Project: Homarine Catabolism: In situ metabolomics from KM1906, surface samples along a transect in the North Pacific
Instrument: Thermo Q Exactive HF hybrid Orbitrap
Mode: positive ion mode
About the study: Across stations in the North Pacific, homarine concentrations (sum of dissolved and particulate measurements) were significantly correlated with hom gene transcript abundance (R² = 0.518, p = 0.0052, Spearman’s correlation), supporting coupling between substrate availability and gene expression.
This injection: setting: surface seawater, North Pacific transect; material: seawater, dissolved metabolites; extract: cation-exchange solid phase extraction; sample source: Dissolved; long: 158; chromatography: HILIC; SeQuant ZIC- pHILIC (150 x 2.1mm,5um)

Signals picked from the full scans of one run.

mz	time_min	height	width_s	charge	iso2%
127.062	18.75	1.6e4	5	-	-
170.154	18.75	1.5e4	53	-	-
105.070	18.75	1.5e4	15	-	-
85.051	18.77	6.0e4	6	-	-
120.056	18.77	4.8e4	13	-	-
69.045	18.77	3.8e4	14	-	-
137.057	18.77	3.8e4	10	-	-
97.051	18.77	2.6e4	13	-	-
70.041	18.77	2.5e4	6	-	-
148.112	18.77	2.1e4	89	-	-
227.255	18.77	1.7e4	6	-	-
108.056	18.77	1.5e4	16	-	-
144.081	18.78	2.0e4	28	-	-
84.081	18.78	1.8e4	21	-	-
103.087	18.80	2.3e4	64	-	-
165.068	18.80	1.9e4	76	-	-
151.097	18.80	1.5e4	81	-	-
164.921	18.81	5.0e4	233	-	-
142.939	18.81	3.0e4	229	-	-
475.894	18.83	1.7e4	50	-	-
185.117	18.83	1.7e4	68	-	-
85.077	18.84	5.4e4	9	-	-
274.937	18.84	2.2e4	81	-	-
128.082	18.84	1.7e4	7	-	-
122.060	18.84	1.6e4	16	-	-
140.143	18.84	1.5e4	22	-	-
139.988	18.86	2.9e4	69	-	-
207.018	18.86	2.2e4	65	-	-
213.278	18.86	1.9e4	128	-	-
101.080	18.86	1.9e4	127	-	-
214.906	18.86	1.8e4	71	-	-
146.926	18.86	1.7e4	12	-	-
108.045	18.86	1.5e4	22	-	-
84.045	18.86	1.5e4	45	-	-
139.050	18.86	1.5e4	26	-	-
188.128	18.88	1.8e4	19	-	-
399.028	18.88	1.8e4	35	-	-
210.930	18.88	1.6e4	79	-	-
98.061	18.88	1.6e4	72	-	-
335.978	18.89	2.2e4	113	-	-
230.175	18.92	1.7e4	58	-	-
171.102	18.92	1.6e4	5	-	-
182.027	18.94	1.6e4	17	-	-
93.070	18.94	1.5e4	10	-	-
143.049	18.94	1.5e4	10	-	-
354.994	18.95	1.5e4	21	-	-
77.039	18.97	4.3e4	29	-	-
382.877	18.97	4.0e4	142	-	-
176.962	18.97	1.5e4	50	-	-
206.140	18.98	1.6e4	62	-	-
420.332	19.00	1.9e4	17	-	-
318.900	19.00	1.8e4	31	-	-
398.913	19.00	1.6e4	50	-	-
128.093	19.03	1.8e4	78	-	-
140.959	19.05	5.5e4	233	-	-
502.881	19.05	1.8e4	147	-	-
412.889	19.05	1.7e4	85	-	-
299.943	19.06	1.8e4	50	-	-
380.858	19.06	1.6e4	10	-	-
379.901	19.06	1.6e4	21	-	-
294.952	19.08	5.3e4	234	-	-
125.082	19.08	1.9e4	252	-	-
71.050	19.09	2.0e4	81	-	-
496.872	19.09	1.5e4	30	-	-
375.116	19.11	1.6e4	30	-	-
239.128	19.12	1.9e4	92	-	-
273.960	19.12	1.8e4	39	-	-
265.177	19.12	1.7e4	84	-	-
152.082	19.12	1.5e4	12	-	-
124.042	19.14	2.7e4	11	-	-
482.837	19.16	2.1e4	23	-	-
94.046	19.16	1.6e4	27	-	-
300.977	19.16	1.5e4	83	-	-
473.898	19.17	1.6e4	18	-	-
151.112	19.17	1.6e4	62	-	-
141.984	19.19	1.7e4	10	-	-
280.984	19.19	1.6e4	72	-	-
93.041	19.22	1.7e4	17	-	-
390.964	19.23	1.7e4	14	-	-
170.118	19.23	1.5e4	10	-	-
188.128	19.25	1.6e4	9	-	-
252.144	19.25	1.5e4	19	-	-
421.873	19.25	1.5e4	25	-	-
392.961	19.26	1.6e4	21	-	-
178.123	19.26	1.6e4	61	-	-
141.051	19.30	5.9e4	22	-	-
169.086	19.30	1.7e4	19	-	-
157.029	19.33	3.9e4	346	-	-
236.898	19.33	2.1e4	25	-	-
197.009	19.33	2.0e4	63	-	-
202.144	19.33	1.6e4	86	-	-
143.107	19.33	1.5e4	26	-	-
496.872	19.33	1.5e4	4	-	-
464.883	19.33	1.5e4	6	-	-
379.901	19.33	1.4e4	12	-	-
340.866	19.34	1.5e4	25	-	-
304.176	19.34	1.4e4	17	-	-
234.077	19.36	6.7e4	236	-	-
275.928	19.36	3.1e4	182	-	-
294.973	19.36	1.8e4	28	-	-
115.076	19.37	1.6e4	56	-	-
125.096	19.37	1.6e4	59	-	-
261.121	19.39	1.5e4	23	-	-
125.108	19.39	1.5e4	36	-	-
100.040	19.42	1.6e4	52	-	-
141.051	19.44	5.8e4	9	-	-
479.863	19.44	2.1e4	103	-	-
143.049	19.48	1.5e4	33	-	-
399.891	19.51	4.8e4	193	-	-
101.035	19.51	1.6e4	43	-	-
322.910	19.53	6.0e4	195	1	-
401.887	19.53	3.8e4	162	-	-
292.908	19.53	1.7e4	8	-	-
447.348	19.53	1.5e4	11	-	-
358.878	19.53	1.5e4	9	-	-
140.021	19.55	2.9e4	116	-	-
124.041	19.55	2.6e4	20	-	-
318.939	19.59	3.1e4	89	-	-
304.900	19.59	2.8e4	122	-	-
404.859	19.59	1.6e4	27	-	-
258.916	19.59	1.5e4	20	-	-
239.128	19.64	2.2e4	23	-	-
188.128	19.64	1.9e4	35	-	-
265.177	19.64	1.5e4	13	-	-
111.081	19.64	1.5e4	18	-	-
143.011	19.65	1.6e4	61	-	-
298.902	19.65	1.6e4	25	-	-
399.028	19.65	1.6e4	25	-	-
159.022	19.67	3.1e4	13	-	-
135.067	19.67	1.9e4	13	-	-
86.097	19.67	1.7e4	30	-	-
122.060	19.67	1.6e4	22	-	-
127.062	19.67	1.6e4	15	-	-
96.056	19.69	5.1e4	22	-	-
120.056	19.69	4.2e4	14	-	-
85.051	19.69	3.8e4	9	-	-
123.056	19.69	3.7e4	15	-	-
213.078	19.69	2.4e4	26	-	-
70.041	19.69	2.2e4	12	-	-
144.081	19.69	1.7e4	10	-	-
108.081	19.69	1.5e4	59	-	-
298.910	19.70	1.7e4	34	-	-
312.041	19.70	1.6e4	34	-	-
77.039	19.72	4.2e4	35	-	-
211.062	19.72	1.8e4	86	-	-
98.061	19.73	1.9e4	35	-	-
73.077	19.73	1.7e4	94	-	-
353.906	19.73	1.6e4	51	-	-
240.142	19.73	1.6e4	20	-	-
128.082	19.75	2.0e4	74	-	-
108.045	19.75	1.8e4	27	-	-
182.027	19.75	1.5e4	28	-	-
141.051	19.76	7.2e4	27	-	-
280.984	19.78	2.0e4	130	-	-
124.004	19.78	1.9e4	33	-	-
174.113	19.78	1.6e4	68	-	-
252.929	19.78	1.6e4	18	-	-
89.060	19.79	1.6e4	40	-	-
323.910	19.79	1.5e4	8	-	-
77.039	19.81	4.2e4	13	-	-
227.256	19.81	1.8e4	24	-	-
159.149	19.81	1.7e4	72	-	-
111.040	19.84	1.6e4	28	-	-
110.060	19.86	1.6e4	104	-	-
398.914	19.86	1.5e4	8	-	-
420.332	19.89	1.8e4	60	-	-
82.014	19.89	1.8e4	36	-	-
392.961	19.89	1.6e4	11	-	-
113.060	19.89	1.6e4	44	-	-
299.943	19.90	2.0e4	19	-	-
265.178	19.90	1.5e4	6	-	-
93.045	19.92	1.5e4	9	-	-
188.948	19.93	1.5e4	54	-	-
261.121	19.95	1.6e4	12	-	-
139.112	19.97	1.9e4	34	-	-
128.093	19.98	2.0e4	10	-	-
314.147	20.00	1.8e4	12	-	-
280.163	20.00	1.5e4	13	-	-
338.870	20.03	1.7e4	30	-	-
209.154	20.04	1.7e4	44	-	-
239.932	20.04	1.6e4	57	-	-
340.268	20.04	1.6e4	27	-	-
424.264	20.06	2.1e4	66	-	-
84.045	20.06	1.6e4	13	-	-
230.175	20.06	1.5e4	20	-	-
381.881	20.06	1.5e4	13	-	-
141.051	20.07	6.1e4	9	-	-
163.033	20.07	1.9e4	101	-	-
158.118	20.07	1.7e4	30	-	-
218.936	20.09	7.6e4	234	-	-
274.894	20.09	3.0e4	123	-	-
113.060	20.09	1.9e4	18	-	-
139.075	20.09	1.5e4	19	-	-
124.041	20.11	3.5e4	9	-	-
298.902	20.11	1.7e4	13	-	-
143.011	20.11	1.6e4	39	-	-
198.944	20.11	1.5e4	12	-	-
174.113	20.12	2.4e4	32	-	-
227.255	20.12	1.8e4	32	-	-
130.958	20.12	1.6e4	116	-	-
280.900	20.14	2.8e4	137	-	-
230.140	20.14	1.6e4	31	-	-
292.908	20.14	1.6e4	18	-	-
101.035	20.14	1.5e4	33	-	-
119.062	20.14	1.5e4	22	-	-
217.950	20.15	2.4e4	74	-	-
456.883	20.15	1.5e4	47	-	-
88.022	20.15	1.4e4	20	-	-
141.051	20.17	7.0e4	6	-	-
125.091	20.17	1.6e4	21	-	-
67.042	20.17	1.5e4	34	-	-
151.097	20.18	1.6e4	26	-	-
197.154	20.20	1.8e4	59	-	-
356.280	20.20	1.7e4	15	-	-
379.901	20.20	1.7e4	13	-	-
211.170	20.20	1.5e4	11	-	-
322.867	20.22	1.7e4	49	-	-
77.039	20.25	4.5e4	16	-	-
182.027	20.25	1.5e4	7	-	-
313.983	20.26	2.1e4	13	-	-
390.965	20.26	1.8e4	34	-	-
423.869	20.26	1.5e4	11	-	-
124.041	20.28	2.9e4	10	-	-
180.940	20.28	2.2e4	139	-	-
299.943	20.28	1.6e4	7	-	-
141.051	20.29	6.5e4	21	-	-
73.077	20.29	1.9e4	73	-	-
125.038	20.31	4.0e4	113	-	-
492.324	20.31	1.8e4	129	-	-
398.913	20.31	1.6e4	18	-	-
146.926	20.31	1.5e4	7	-	-
156.991	20.32	2.5e4	17	-	-
265.177	20.32	1.6e4	23	-	-
96.056	20.34	4.6e4	23	-	-
85.051	20.34	3.9e4	12	-	-
159.022	20.34	3.1e4	10	-	-
97.051	20.34	2.3e4	11	-	-
128.107	20.34	2.1e4	13	-	-
137.057	20.34	2.1e4	11	-	-
200.968	20.34	2.1e4	50	-	-
113.046	20.34	2.0e4	11	-	-
198.950	20.34	1.9e4	141	-	-
358.878	20.34	1.7e4	7	-	-
358.919	20.34	1.6e4	43	-	-
362.929	20.34	1.5e4	13	-	-
144.081	20.34	1.5e4	26	-	-
77.039	20.36	4.4e4	9	-	-
136.076	20.36	1.8e4	78	-	-
86.097	20.36	1.6e4	28	-	-
178.903	20.36	1.5e4	100	-	-
105.070	20.36	1.5e4	9	-	-
496.872	20.37	2.4e4	8	-	-
404.859	20.37	1.6e4	9	-	-
399.028	20.37	1.5e4	10	-	-
274.959	20.37	1.5e4	34	-	-
232.114	20.39	1.7e4	19	-	-
150.027	20.40	3.0e4	55	-	-
198.185	20.40	2.7e4	67	-	-
233.123	20.40	1.9e4	29	-	-
233.968	20.40	1.9e4	123	-	-
122.060	20.40	1.6e4	74	-	-
108.081	20.40	1.6e4	21	-	-
258.916	20.40	1.5e4	32	-	-
70.041	20.42	1.8e4	22	-	-
298.910	20.42	1.7e4	15	-	-
447.926	20.42	1.6e4	20	-	-
128.093	20.42	1.6e4	26	-	-
120.072	20.42	1.5e4	20	-	-
164.971	20.43	1.7e4	162	-	-
72.045	20.43	1.6e4	147	-	-
110.060	20.43	1.6e4	55	-	-
169.086	20.43	1.6e4	19	-	-
274.994	20.45	1.9e4	73	-	-
211.170	20.45	1.6e4	11	-	-
124.041	20.46	3.3e4	21	-	-
146.926	20.46	1.5e4	34	-	-
186.953	20.48	3.2e4	181	-	-
178.986	20.48	3.2e4	21	-	-
213.077	20.48	2.0e4	46	-	-
227.253	20.48	1.8e4	11	-	-
210.930	20.48	1.7e4	57	-	-
102.055	20.48	1.6e4	12	-	-
139.112	20.48	1.5e4	16	-	-
375.938	20.49	7.0e4	147	1	-
208.935	20.49	3.4e4	88	-	-
193.002	20.49	2.3e4	62	-	-
218.984	20.49	1.9e4	195	-	-
82.014	20.49	1.8e4	50	-	-
182.027	20.49	1.6e4	9	-	-
230.175	20.49	1.6e4	100	-	-
447.347	20.49	1.5e4	19	-	-
122.007	20.51	6.7e4	236	-	-
395.920	20.51	2.6e4	38	-	-
314.886	20.51	2.2e4	91	-	-
148.112	20.51	1.7e4	33	-	-
261.121	20.51	1.5e4	15	-	-
167.107	20.53	2.6e4	45	-	-
279.903	20.53	1.9e4	205	-	-
424.264	20.53	1.8e4	26	-	-
115.076	20.53	1.8e4	120	-	-
111.081	20.53	1.6e4	40	-	-
335.945	20.53	1.6e4	21	-	-
399.028	20.53	1.6e4	12	-	-
141.051	20.56	6.5e4	32	-	-
462.147	20.56	1.9e4	86	-	-
240.142	20.56	1.8e4	20	-	-
165.068	20.56	1.6e4	10	-	-
374.857	20.56	1.5e4	23	-	-
214.255	20.57	1.6e4	6	-	-
322.867	20.57	1.5e4	13	-	-
214.984	20.59	1.9e4	172	-	-
258.916	20.59	1.6e4	47	-	-
103.087	20.60	2.2e4	34	-	-
257.968	20.60	2.1e4	66	-	-
299.943	20.60	1.6e4	91	-	-
127.075	20.63	1.7e4	244	-	-
139.075	20.63	1.6e4	28	-	-
195.975	20.63	1.6e4	21	-	-
182.165	20.63	1.6e4	19	-	-
230.916	20.67	2.8e4	101	-	-
75.094	20.67	1.6e4	9	-	-
373.946	20.68	2.4e4	133	-	-
173.081	20.68	1.9e4	51	-	-
232.912	20.68	1.6e4	13	-	-
246.923	20.68	1.5e4	8	-	-
346.982	20.70	2.8e4	76	-	-
169.086	20.74	1.8e4	62	-	-
230.140	20.76	1.9e4	34	-	-
222.950	20.76	1.7e4	10	-	-
176.962	20.76	1.6e4	93	-	-
315.921	20.79	3.4e4	78	-	-
311.945	20.79	3.0e4	21	-	-
198.950	20.79	1.9e4	31	-	-
125.091	20.79	1.7e4	61	-	-
188.948	20.79	1.5e4	14	-	-
116.002	20.81	4.2e4	239	-	-
370.982	20.81	2.7e4	143	-	-
227.256	20.81	2.0e4	67	-	-
420.332	20.81	2.0e4	67	-	-
211.097	20.81	1.9e4	162	-	-
185.117	20.81	1.8e4	43	-	-
240.142	20.81	1.8e4	19	-	-
129.077	20.82	5.1e4	236	-	-
166.050	20.82	1.8e4	32	-	-
340.268	20.84	1.7e4	34	-	-
111.081	20.84	1.6e4	17	-	-
302.882	20.84	1.6e4	14	-	-
143.049	20.84	1.5e4	16	-	-
336.326	20.84	1.5e4	35	-	-
404.859	20.84	1.5e4	21	-	-
351.938	20.85	5.3e4	130	-	-
304.937	20.85	2.7e4	27	-	-
216.160	20.85	1.6e4	112	-	-
478.866	20.87	3.9e4	26	-	-
75.094	20.87	1.8e4	13	-	-
210.930	20.87	1.7e4	35	-	-
300.977	20.87	1.6e4	47	-	-
168.123	20.87	1.4e4	19	-	-
187.945	20.88	1.7e4	12	-	-
158.118	20.88	1.5e4	34	-	-
198.149	20.90	2.2e4	84	-	-
143.107	20.90	1.7e4	124	-	-
266.915	20.90	1.5e4	21	-	-
171.959	20.91	2.4e4	27	-	-
107.086	20.91	2.3e4	69	-	-
151.112	20.91	1.9e4	87	-	-
506.852	20.91	1.7e4	30	-	-
125.096	20.91	1.6e4	17	-	-
99.075	20.91	1.5e4	38	-	-
139.112	20.91	1.5e4	18	-	-
378.901	20.95	4.7e4	131	-	-
380.859	20.95	2.3e4	19	-	-
105.034	20.95	1.9e4	61	-	-
316.189	20.96	2.2e4	110	-	-
179.011	20.98	1.9e4	49	-	-
177.977	20.98	1.6e4	13	-	-
124.041	20.99	3.1e4	21	-	-
238.898	20.99	1.7e4	13	-	-
298.902	20.99	1.7e4	9	-	-
219.983	20.99	1.6e4	16	-	-
422.869	21.01	4.1e4	49	-	-
165.068	21.01	1.9e4	22	-	-
304.248	21.01	1.8e4	99	-	-
163.033	21.01	1.6e4	39	-	-
108.081	21.02	1.7e4	16	-	-
227.253	21.02	1.5e4	12	-	-
344.892	21.05	2.5e4	89	-	-
502.880	21.05	2.1e4	68	-	-
188.942	21.05	2.1e4	72	-	-
141.051	21.13	6.0e4	22	-	-
183.102	21.13	1.7e4	125	-	-
265.177	21.15	1.8e4	27	-	-
233.123	21.15	1.7e4	9	-	-
257.968	21.15	1.5e4	20	-	-
70.041	21.16	2.6e4	13	-	-
239.932	21.16	2.1e4	73	-	-
151.097	21.16	1.7e4	7	-	-
84.045	21.16	1.6e4	7	-	-
77.039	21.18	5.2e4	69	-	-
120.056	21.18	3.8e4	16	-	-
